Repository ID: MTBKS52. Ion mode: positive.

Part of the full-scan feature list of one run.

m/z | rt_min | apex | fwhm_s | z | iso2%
151.039 | 4.13 | 7.5e1 | 3 | - | -
447.092 | 4.13 | 4.9e1 | 3 | - | -
128.953 | 4.13 | 3.2e1 | 5 | - | -
169.051 | 4.13 | 3.2e1 | 3 | - | -
375.133 | 4.13 | 3.8e1 | 3 | - | -
177.112 | 4.13 | 3.0e1 | 3 | - | -
592.258 | 4.13 | 2.5e1 | 9 | - | -
618.070 | 4.15 | 8.6e1 | 5 | - | -
773.198 | 4.15 | 7.5e1 | 4 | - | -
957.148 | 4.15 | 3.1e1 | 4 | - | -
642.273 | 4.15 | 2.1e1 | 5 | - | -
461.259 | 4.15 | 2.0e1 | 3 | - | -
593.120 | 4.16 | 4.7e1 | 3 | - | -
445.111 | 4.16 | 4.3e1 | 2 | - | -
956.120 | 4.16 | 3.5e1 | 4 | - | -
330.545 | 4.16 | 2.6e1 | 5 | - | -
1151.278 | 4.17 | 7.5e1 | 3 | - | -
610.260 | 4.17 | 7.0e1 | 9 | - | -
592.103 | 4.17 | 6.4e1 | 2 | - | -
567.593 | 4.17 | 4.3e1 | 4 | - | -
1748.368 | 4.17 | 3.9e1 | 3 | - | -
591.608 | 4.17 | 3.7e1 | 3 | - | -
665.075 | 4.18 | 4.2e1 | 4 | - | -
186.956 | 4.20 | 3.4e1 | 8 | - | -
579.175 | 4.20 | 2.7e1 | 3 | - | -
337.053 | 4.20 | 2.6e1 | 3 | - | -
113.964 | 4.21 | 3.6e1 | 10 | - | -
635.212 | 4.22 | 2.3e1 | 3 | - | -
757.211 | 4.23 | 7.8e1 | 5 | - | -
177.053 | 4.23 | 2.6e1 | 4 | - | -
757.227 | 4.24 | 6.7e1 | 4 | - | -
593.145 | 4.24 | 3.7e1 | 3 | - | -
111.017 | 4.24 | 2.7e1 | 7 | - | -
235.616 | 4.25 | 5.4e1 | 2 | - | -
449.111 | 4.28 | 6.8e1 | 7 | - | -
1211.307 | 4.29 | 9.0e1 | 4 | - | -
1783.487 | 4.29 | 8.8e1 | 3 | 1 | -
1189.325 | 4.29 | 7.7e1 | 3 | - | -
1227.274 | 4.29 | 3.0e1 | 3 | - | -
595.522 | 4.30 | 4.9e1 | 2 | - | -
651.083 | 4.30 | 4.5e1 | 4 | - | -
529.036 | 4.30 | 3.2e1 | 3 | 1 | -
636.235 | 4.30 | 7.7e1 | 3 | - | -
650.093 | 4.30 | 4.4e1 | 5 | - | -
1190.298 | 4.30 | 3.5e1 | 4 | - | -
279.167 | 4.31 | 5.7e1 | 3 | - | -
435.221 | 4.31 | 3.4e1 | 3 | 1 | -
694.077 | 4.31 | 2.2e1 | 5 | - | -
577.149 | 4.32 | 7.0e1 | 4 | - | -
666.201 | 4.32 | 3.2e1 | 3 | - | -
577.156 | 4.33 | 6.6e1 | 3 | - | -
113.962 | 4.35 | 4.3e1 | 4 | - | -
111.019 | 4.35 | 2.9e1 | 9 | - | -
612.158 | 4.35 | 2.8e1 | 5 | - | -
186.957 | 4.35 | 2.5e1 | 4 | - | -
741.197 | 4.36 | 9.5e1 | 3 | - | -
536.223 | 4.38 | 6.7e1 | 4 | - | -
779.178 | 4.39 | 8.6e1 | 3 | - | -
197.080 | 4.39 | 8.3e1 | 2 | - | -
105.035 | 4.39 | 7.0e1 | 4 | - | -
202.087 | 4.39 | 6.1e1 | 4 | - | -
771.209 | 4.41 | 6.8e1 | 3 | - | -
143.107 | 4.41 | 4.7e1 | 3 | - | -
1545.386 | 4.41 | 2.5e1 | 2 | - | -
785.190 | 4.41 | 4.1e1 | 4 | - | -
809.178 | 4.41 | 3.7e1 | 5 | - | -
625.764 | 4.42 | 8.6e1 | 2 | - | -
627.760 | 4.42 | 7.6e1 | 2 | - | -
625.531 | 4.42 | 6.4e1 | 3 | - | -
373.241 | 4.42 | 5.4e1 | 3 | - | -
1464.276 | 4.42 | 4.6e1 | 3 | 1 | -
651.617 | 4.42 | 2.2e1 | 3 | - | -
1302.249 | 4.43 | 8.7e1 | 4 | 1 | -
626.763 | 4.43 | 8.6e1 | 3 | - | -
1249.329 | 4.43 | 6.3e1 | 3 | - | -
841.122 | 4.43 | 5.4e1 | 3 | - | -
802.176 | 4.43 | 4.7e1 | 3 | - | -
801.188 | 4.44 | 5.8e1 | 5 | - | -
768.084 | 4.44 | 2.3e1 | 4 | - | -
821.191 | 4.44 | 2.2e1 | 4 | - | -
433.108 | 4.44 | 2.2e1 | 3 | - | -
249.114 | 4.47 | 7.6e1 | 3 | - | -
468.233 | 4.47 | 5.2e1 | 3 | - | -
141.958 | 4.47 | 3.4e1 | 6 | - | -
209.078 | 4.47 | 3.2e1 | 4 | - | -
736.734 | 4.48 | 7.4e1 | 4 | 3 | -
197.115 | 4.48 | 3.1e1 | 2 | - | -
248.973 | 4.48 | 2.1e1 | 3 | - | -
496.214 | 4.49 | 7.9e1 | 5 | - | -
611.164 | 4.49 | 7.7e1 | 5 | - | -
593.150 | 4.49 | 6.3e1 | 5 | - | -
113.962 | 4.49 | 4.3e1 | 4 | - | -
186.957 | 4.50 | 3.4e1 | 9 | - | -
419.148 | 4.50 | 3.2e1 | 5 | - | -
155.033 | 4.50 | 3.1e1 | 4 | - | -
537.233 | 4.50 | 3.0e1 | 3 | - | -
737.753 | 4.50 | 2.4e1 | 4 | - | -
374.230 | 4.51 | 6.0e1 | 3 | - | -
514.899 | 4.51 | 4.5e1 | 3 | - | -
771.864 | 4.51 | 2.9e1 | 2 | - | -
